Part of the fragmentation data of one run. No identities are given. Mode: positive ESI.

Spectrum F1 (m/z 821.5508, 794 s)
58.9836 : 6 | 74.0970 : 32 | 79.9783 : 5 | 303.3296 : 7 | 329.4033 : 5 | 349.1804 : 100 | 390.2084 : 13 | 462.4142 : 6 | 745.7330 : 5

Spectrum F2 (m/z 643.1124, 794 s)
90.9772 : 10 | 158.9637 : 3 | 371.1627 : 100 | 412.1887 : 4 | 439.1512 : 11

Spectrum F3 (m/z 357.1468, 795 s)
73.0551 : 6 | 94.9609 : 5 | 175.7907 : 6 | 193.1738 : 5 | 252.7143 : 5 | 357.1470 : 100

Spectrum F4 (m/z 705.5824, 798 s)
52.9633 : 4 | 66.0291 : 5 | 129.9881 : 6 | 303.3342 : 9 | 357.1482 : 14 | 371.1637 : 11 | 637.4404 : 5 | 705.5829 : 100

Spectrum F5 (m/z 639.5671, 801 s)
57.0706 : 11 | 74.0970 : 100 | 90.0554 : 11 | 326.2698 : 4

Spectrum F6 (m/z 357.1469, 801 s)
74.0567 : 5 | 76.0811 : 6 | 217.7596 : 30 | 237.2536 : 5 | 303.3293 : 7 | 357.1466 : 100

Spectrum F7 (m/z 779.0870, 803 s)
90.9771 : 8 | 158.9642 : 3 | 216.7705 : 23 | 303.3065 : 3 | 303.3378 : 4 | 371.1627 : 100 | 412.1910 : 4 | 439.1503 : 24 | 507.1331 : 5

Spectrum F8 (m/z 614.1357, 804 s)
89.0603 : 11 | 129.9882 : 5 | 133.0872 : 4 | 262.2737 : 4 | 303.3159 : 4 | 371.1627 : 100 | 412.1879 : 5 | 449.0089 : 5 | 602.1407 : 3 | 612.5042 : 4

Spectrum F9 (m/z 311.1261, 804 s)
142.9386 : 100 | 311.1258 : 45

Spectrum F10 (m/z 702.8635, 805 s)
74.0972 : 9 | 74.8864 : 3 | 90.9771 : 65 | 158.9640 : 62 | 226.9516 : 100 | 226.9759 : 7 | 245.9561 : 3 | 303.3242 : 10 | 362.9272 : 4 | 371.1599 : 4

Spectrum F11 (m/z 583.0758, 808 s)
74.0969 : 4 | 90.9772 : 25 | 142.9387 : 23 | 158.9640 : 9 | 217.0226 : 4 | 217.0425 : 14 | 226.9519 : 3 | 303.3241 : 4 | 311.1263 : 100 | 352.1519 : 4 | 379.1140 : 16

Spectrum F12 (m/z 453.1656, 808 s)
114.8451 : 4 | 292.0970 : 5 | 303.3136 : 6 | 385.1786 : 100

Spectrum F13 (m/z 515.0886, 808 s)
90.9771 : 12 | 142.9387 : 26 | 158.9641 : 3 | 218.0887 : 6 | 311.1263 : 100 | 352.1528 : 5 | 379.1145 : 7 | 487.2523 : 9

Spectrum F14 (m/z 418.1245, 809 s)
62.9824 : 17 | 74.0969 : 5 | 85.9984 : 4 | 129.9875 : 18 | 142.9387 : 55 | 311.1263 : 100 | 352.1558 : 3

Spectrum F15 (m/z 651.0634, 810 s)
74.0971 : 6 | 90.9771 : 16 | 142.9386 : 17 | 158.9642 : 8 | 226.9521 : 3 | 311.1262 : 100 | 352.1513 : 4 | 379.1139 : 26 | 447.1010 : 5

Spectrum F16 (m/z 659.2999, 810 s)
142.9388 : 14 | 217.0838 : 9 | 217.1091 : 4 | 303.3202 : 4 | 311.1259 : 26 | 371.1625 : 100 | 371.2170 : 3 | 412.1904 : 4 | 659.3013 : 3

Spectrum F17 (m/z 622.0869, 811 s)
62.9824 : 11 | 74.0975 : 6 | 90.9770 : 18 | 120.8358 : 4 | 129.9878 : 39 | 142.9388 : 29 | 197.9757 : 8 | 303.3446 : 4 | 311.1257 : 100 | 319.0253 : 4 | 379.1137 : 6 | 546.7944 : 5

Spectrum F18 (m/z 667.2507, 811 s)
90.9772 : 4 | 112.0342 : 3 | 142.9385 : 36 | 218.7836 : 6 | 218.8082 : 7 | 226.9505 : 4 | 303.3191 : 6 | 311.1264 : 100 | 352.1523 : 3 | 356.2148 : 6 | 500.8925 : 3 | 599.2633 : 7 | 599.4412 : 10

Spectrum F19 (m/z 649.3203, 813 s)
74.0959 : 2 | 142.9386 : 2 | 189.1141 : 2 | 239.0864 : 2 | 279.0300 : 2 | 303.3411 : 4 | 452.9543 : 3 | 512.3295 : 2 | 529.3720 : 22 | 572.6106 : 2 | 649.3226 : 100

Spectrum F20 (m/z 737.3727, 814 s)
57.0708 : 2 | 58.9473 : 2 | 74.0971 : 9 | 81.9282 : 4 | 104.9290 : 2 | 142.9388 : 2 | 306.8227 : 2 | 527.5243 : 2 | 617.4240 : 19 | 737.3679 : 100

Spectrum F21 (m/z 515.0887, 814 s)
57.0145 : 4 | 70.0490 : 3 | 74.0969 : 8 | 89.0563 : 4 | 90.9769 : 14 | 106.9502 : 4 | 107.0967 : 4 | 142.9388 : 26 | 158.9629 : 5 | 214.9658 : 5 | 216.7840 : 10 | 216.8109 : 20 | 303.3089 : 9 | 303.3452 : 5 | 311.1264 : 100 | 352.1521 : 4 | 379.1146 : 11 | 487.2481 : 14

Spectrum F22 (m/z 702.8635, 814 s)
74.0968 : 5 | 89.0597 : 3 | 90.9771 : 76 | 135.8607 : 3 | 158.9642 : 67 | 226.9515 : 100 | 294.9370 : 3 | 311.2690 : 4 | 362.9227 : 4

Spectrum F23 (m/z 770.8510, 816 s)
74.0968 : 4 | 81.9720 : 3 | 90.9771 : 63 | 125.8374 : 4 | 154.9679 : 3 | 158.9642 : 56 | 226.9512 : 100 | 303.3267 : 6 | 362.9249 : 11 | 371.1622 : 9 | 526.1529 : 4 | 529.5836 : 3 | 531.2621 : 3 | 665.8527 : 4 | 758.8836 : 4

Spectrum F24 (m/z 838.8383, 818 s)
74.0970 : 5 | 78.9321 : 4 | 90.9771 : 45 | 158.9642 : 40 | 188.9832 : 4 | 226.9515 : 100 | 362.9266 : 18 | 430.9124 : 6 | 517.2574 : 4

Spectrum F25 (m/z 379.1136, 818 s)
77.9680 : 5 | 82.0117 : 5 | 142.9388 : 67 | 203.8567 : 5 | 213.8695 : 5 | 217.1342 : 20 | 217.1597 : 10 | 303.3326 : 6 | 311.1264 : 100 | 314.3915 : 5

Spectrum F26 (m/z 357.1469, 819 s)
226.1793 : 6 | 357.1472 : 100

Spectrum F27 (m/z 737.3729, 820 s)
74.0971 : 11 | 74.9765 : 2 | 81.9285 : 4 | 81.9331 : 2 | 218.2733 : 4 | 261.8549 : 3 | 382.0644 : 3 | 617.4244 : 25 | 666.2991 : 2 | 737.3730 : 100

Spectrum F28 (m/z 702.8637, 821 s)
62.9295 : 3 | 89.0600 : 4 | 90.9772 : 70 | 158.9640 : 63 | 226.9516 : 100 | 303.3266 : 9 | 371.1655 : 4

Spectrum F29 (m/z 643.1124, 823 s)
74.0970 : 8 | 90.9771 : 10 | 158.9637 : 4 | 217.0486 : 7 | 371.1627 : 100 | 412.1865 : 4 | 439.1500 : 13

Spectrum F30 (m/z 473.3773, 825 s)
57.0706 : 7 | 74.0970 : 100 | 303.3299 : 5

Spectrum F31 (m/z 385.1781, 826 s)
79.1083 : 3 | 172.7933 : 3 | 216.7836 : 8 | 216.8096 : 11 | 303.3127 : 4 | 303.3452 : 3 | 380.7515 : 3 | 385.1784 : 100

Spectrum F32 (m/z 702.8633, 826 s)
90.9771 : 67 | 158.9640 : 55 | 170.8808 : 3 | 226.9516 : 100 | 362.9307 : 3 | 371.1606 : 4

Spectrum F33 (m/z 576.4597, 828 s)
64.0494 : 4 | 90.9771 : 1 | 129.9875 : 6 | 144.1102 : 1 | 197.9744 : 1 | 265.9642 : 1 | 303.3229 : 1 | 304.9732 : 1 | 334.2358 : 1 | 348.2508 : 16 | 371.1641 : 3 | 372.1655 : 12 | 372.2169 : 1 | 440.1503 : 1 | 576.4604 : 100

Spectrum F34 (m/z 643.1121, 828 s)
90.9772 : 12 | 371.1626 : 100 | 439.1514 : 11

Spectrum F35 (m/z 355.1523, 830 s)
142.9386 : 56 | 219.8061 : 4 | 303.3285 : 2 | 355.1525 : 100

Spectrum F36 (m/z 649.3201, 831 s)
50.8957 : 4 | 111.9853 : 4 | 171.8352 : 5 | 216.8408 : 9 | 216.8667 : 25 | 303.3236 : 10 | 529.3699 : 23 | 649.3225 : 100

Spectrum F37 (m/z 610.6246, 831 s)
74.0970 : 20 | 160.8988 : 4 | 281.2945 : 30 | 282.2791 : 100 | 299.3055 : 25 | 303.3120 : 4 | 303.3462 : 5 | 367.1763 : 3 | 502.8686 : 4 | 537.5305 : 7 | 551.3279 : 4

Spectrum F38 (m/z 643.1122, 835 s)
90.9771 : 11 | 158.9637 : 4 | 371.1627 : 100 | 439.1489 : 12

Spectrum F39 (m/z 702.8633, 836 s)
75.8896 : 4 | 79.0173 : 4 | 90.9771 : 45 | 158.9641 : 44 | 220.9359 : 9 | 226.9514 : 100 | 362.9252 : 6 | 556.8929 : 4

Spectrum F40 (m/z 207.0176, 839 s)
115.9643 : 100 | 116.9721 : 8 | 133.9747 : 34 | 156.9906 : 9 | 184.0015 : 12

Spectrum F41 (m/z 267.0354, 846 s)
58.9298 : 6 | 73.0474 : 100 | 91.0579 : 78 | 95.0857 : 7 | 114.0736 : 6 | 147.8938 : 7 | 165.0805 : 6 | 179.0694 : 6 | 211.0271 : 9 | 227.0213 : 7 | 229.0006 : 31 | 247.0111 : 7 | 251.0062 : 9 | 252.9832 : 29 | 265.0204 : 19 | 267.0350 : 20

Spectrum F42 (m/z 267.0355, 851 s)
73.0474 : 100 | 91.0579 : 85 | 114.0737 : 4 | 211.0280 : 5 | 225.0437 : 9 | 227.0228 : 9 | 229.0017 : 39 | 240.9472 : 3 | 247.0126 : 7 | 248.9887 : 4 | 251.0051 : 6 | 252.9838 : 25 | 265.0193 : 23 | 267.0356 : 21

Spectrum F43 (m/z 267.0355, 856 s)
73.0474 : 100 | 75.0266 : 4 | 91.0579 : 98 | 211.0267 : 7 | 225.0426 : 4 | 227.0225 : 11 | 229.0015 : 41 | 247.0121 : 5 | 248.9901 : 6 | 250.9699 : 4 | 251.0049 : 8 | 252.9835 : 28 | 265.0195 : 22 | 267.0350 : 23

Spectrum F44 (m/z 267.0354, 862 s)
73.0474 : 100 | 91.0578 : 82 | 210.9919 : 3 | 211.0276 : 7 | 225.0431 : 8 | 227.0217 : 9 | 229.0012 : 32 | 247.0120 : 6 | 248.9886 : 4 | 250.9669 : 4 | 251.0041 : 8 | 252.9834 : 27 | 265.0192 : 20 | 267.0352 : 21

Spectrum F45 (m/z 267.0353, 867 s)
73.0474 : 97 | 75.0267 : 4 | 91.0578 : 100 | 114.0740 : 4 | 211.0275 : 7 | 225.0427 : 6 | 227.0233 : 11 | 229.0012 : 36 | 247.0105 : 6 | 248.9887 : 5 | 250.9686 : 3 | 251.0042 : 9 | 252.9828 : 24 | 265.0192 : 22 | 267.0348 : 15

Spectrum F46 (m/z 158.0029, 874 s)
63.0026 : 3 | 72.0813 : 5 | 78.9975 : 17 | 97.0080 : 33 | 100.0761 : 4 | 106.9923 : 45 | 113.0599 : 4 | 125.0026 : 100 | 148.0184 : 4

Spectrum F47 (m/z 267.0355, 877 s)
51.9407 : 7 | 73.0474 : 100 | 91.0579 : 95 | 181.0989 : 8 | 203.8802 : 14 | 210.9902 : 8 | 219.8745 : 12 | 223.1879 : 11 | 227.0205 : 15 | 229.0015 : 35 | 247.0126 : 6 | 252.9839 : 26 | 261.8853 : 9 | 265.0198 : 18 | 267.0346 : 23

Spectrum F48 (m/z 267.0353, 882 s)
73.0474 : 100 | 91.0578 : 95 | 211.0266 : 6 | 218.8071 : 5 | 225.0415 : 7 | 227.0225 : 9 | 229.0014 : 36 | 247.0117 : 5 | 248.9885 : 4 | 251.0040 : 7 | 252.9830 : 25 | 265.0193 : 23 | 267.0347 : 22

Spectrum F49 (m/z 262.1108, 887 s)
50.9218 : 4 | 73.0473 : 46 | 91.0579 : 50 | 157.1101 : 4 | 194.1181 : 4 | 199.8940 : 4 | 221.0847 : 8 | 225.1909 : 4 | 239.0949 : 100

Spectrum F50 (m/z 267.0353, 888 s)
73.0474 : 100 | 91.0578 : 99 | 114.0734 : 4 | 211.0271 : 7 | 218.8009 : 5 | 225.0434 : 7 | 227.0219 : 12 | 229.0016 : 37 | 240.9458 : 4 | 247.0112 : 6 | 248.9881 : 5 | 250.9693 : 4 | 251.0038 : 8 | 252.9834 : 27 | 265.0196 : 24 | 267.0345 : 24

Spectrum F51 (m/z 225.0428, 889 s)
64.0380 : 3 | 69.0835 : 3 | 91.0579 : 4 | 105.0701 : 3 | 117.9313 : 3 | 150.1028 : 2 | 165.0547 : 2 | 169.2104 : 3 | 209.0306 : 3 | 211.0095 : 3 | 215.8439 : 2 | 219.7883 : 3 | 219.8084 : 6 | 225.0426 : 100

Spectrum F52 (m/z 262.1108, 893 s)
73.0474 : 49 | 91.0577 : 45 | 179.9110 : 3 | 221.0851 : 11 | 225.2116 : 5 | 239.0950 : 100

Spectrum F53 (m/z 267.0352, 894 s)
73.0474 : 100 | 91.0578 : 87 | 114.0734 : 4 | 211.0270 : 6 | 225.0428 : 6 | 227.0224 : 11 | 229.0015 : 36 | 247.0123 : 6 | 248.9897 : 5 | 251.0043 : 8 | 252.9836 : 29 | 265.0193 : 21 | 267.0351 : 21

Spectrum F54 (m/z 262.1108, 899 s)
73.0475 : 44 | 79.9548 : 4 | 88.0223 : 5 | 91.0579 : 54 | 124.9369 : 4 | 221.0843 : 10 | 239.0950 : 100

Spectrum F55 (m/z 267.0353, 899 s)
73.0474 : 100 | 91.0578 : 86 | 114.0735 : 4 | 211.0267 : 5 | 225.0420 : 5 | 227.0220 : 11 | 229.0016 : 32 | 247.0127 : 6 | 248.9895 : 5 | 251.0046 : 8 | 252.9832 : 24 | 265.0196 : 20 | 267.0355 : 20

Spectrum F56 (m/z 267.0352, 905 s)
73.0474 : 100 | 91.0578 : 90 | 114.0736 : 3 | 211.0272 : 6 | 225.0421 : 5 | 227.0223 : 10 | 229.0014 : 35 | 247.0121 : 6 | 248.9893 : 4 | 251.0035 : 7 | 252.9831 : 27 | 265.0196 : 22 | 267.0352 : 21

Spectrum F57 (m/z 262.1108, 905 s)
63.9965 : 3 | 73.0474 : 44 | 91.0578 : 51 | 209.7945 : 3 | 221.0849 : 9 | 225.2004 : 3 | 239.0672 : 5 | 239.0948 : 100

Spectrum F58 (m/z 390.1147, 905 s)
73.0476 : 4 | 218.8074 : 10 | 267.0009 : 7 | 267.0367 : 4 | 269.0144 : 5 | 283.0302 : 100 | 285.0455 : 58 | 301.0420 : 9 | 303.3404 : 3

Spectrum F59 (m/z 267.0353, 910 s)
73.0474 : 100 | 91.0578 : 91 | 114.0743 : 3 | 211.0265 : 6 | 225.0416 : 7 | 227.0224 : 12 | 229.0013 : 35 | 240.9472 : 3 | 247.0121 : 6 | 248.9899 : 4 | 251.0044 : 8 | 252.9830 : 26 | 265.0192 : 22 | 267.0352 : 20

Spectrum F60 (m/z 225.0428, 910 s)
73.0473 : 2 | 75.0444 : 3 | 150.9910 : 2 | 161.0590 : 2 | 225.0425 : 100

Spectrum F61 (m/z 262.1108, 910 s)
73.0474 : 44 | 91.0577 : 53 | 91.9275 : 4 | 221.0848 : 9 | 225.2078 : 3 | 234.0092 : 3 | 239.0670 : 4 | 239.0948 : 100

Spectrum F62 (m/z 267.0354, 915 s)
73.0474 : 100 | 91.0579 : 91 | 211.0273 : 6 | 225.0429 : 7 | 227.0221 : 11 | 229.0014 : 39 | 240.9478 : 3 | 247.0129 : 6 | 248.9900 : 4 | 251.0041 : 8 | 252.9835 : 26 | 265.0193 : 22 | 267.0351 : 23

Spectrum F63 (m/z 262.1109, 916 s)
73.0474 : 45 | 91.0578 : 59 | 116.0532 : 4 | 221.0840 : 7 | 239.0949 : 100

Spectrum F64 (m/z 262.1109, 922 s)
73.0475 : 48 | 91.0579 : 53 | 221.0840 : 11 | 239.0951 : 100

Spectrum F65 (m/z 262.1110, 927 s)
73.0475 : 53 | 73.8809 : 3 | 91.0579 : 58 | 221.0844 : 12 | 223.0620 : 3 | 239.0950 : 100

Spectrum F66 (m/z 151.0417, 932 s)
67.0549 : 49 | 68.0331 : 59 | 69.0578 : 100 | 73.0473 : 43 | 81.0705 : 55 | 82.0530 : 65 | 86.0242 : 57 | 93.0547 : 41 | 95.0498 : 31 | 95.0859 : 89 | 100.9357 : 46 | 105.0704 : 31 | 109.0651 : 46 | 109.0761 : 37 | 110.0798 : 92 | 123.0440 : 32 | 123.0802 : 82 | 151.0413 : 68

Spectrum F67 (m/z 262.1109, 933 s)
73.0474 : 48 | 91.0579 : 57 | 114.0731 : 4 | 146.9300 : 3 | 221.0844 : 11 | 239.0950 : 100

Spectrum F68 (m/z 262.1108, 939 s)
73.0474 : 41 | 91.0579 : 58 | 162.0205 : 4 | 221.0848 : 10 | 225.2072 : 4 | 239.0949 : 100

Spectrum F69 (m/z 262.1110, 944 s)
73.0474 : 51 | 91.0578 : 54 | 221.0846 : 12 | 225.1293 : 4 | 239.0948 : 100

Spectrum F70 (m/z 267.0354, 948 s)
61.0111 : 4 | 73.0474 : 100 | 91.0579 : 88 | 114.0737 : 3 | 210.9905 : 3 | 211.0271 : 6 | 225.0423 : 7 | 227.0220 : 12 | 229.0016 : 36 | 240.9467 : 3 | 247.0121 : 5 | 248.9888 : 6 | 250.9701 : 4 | 251.0029 : 9 | 252.9833 : 26 | 265.0197 : 23 | 267.0350 : 23

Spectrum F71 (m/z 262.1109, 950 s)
73.0474 : 44 | 91.0579 : 50 | 208.2336 : 3 | 221.0847 : 13 | 239.0668 : 4 | 239.0949 : 100

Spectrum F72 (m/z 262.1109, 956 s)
73.0474 : 41 | 91.0578 : 56 | 114.0737 : 3 | 221.0841 : 11 | 239.0949 : 100

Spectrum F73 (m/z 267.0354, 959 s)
73.0474 : 100 | 91.0578 : 93 | 114.0738 : 4 | 211.0265 : 5 | 225.0430 : 7 | 227.0224 : 12 | 229.0014 : 39 | 240.9480 : 4 | 247.0123 : 6 | 248.9878 : 6 | 251.0047 : 8 | 252.9833 : 27 | 265.0196 : 24 | 267.0354 : 22

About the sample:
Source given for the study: environmental samples
Acquired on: Q Exactive HF
Study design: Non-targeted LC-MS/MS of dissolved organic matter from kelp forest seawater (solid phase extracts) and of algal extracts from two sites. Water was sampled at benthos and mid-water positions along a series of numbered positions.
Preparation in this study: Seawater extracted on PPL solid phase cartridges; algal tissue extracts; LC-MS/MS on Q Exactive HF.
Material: seawater dissolved organic matter
Setting: kelp forest site 2
Extract: PPL solid phase extraction
Water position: Benthos
Project: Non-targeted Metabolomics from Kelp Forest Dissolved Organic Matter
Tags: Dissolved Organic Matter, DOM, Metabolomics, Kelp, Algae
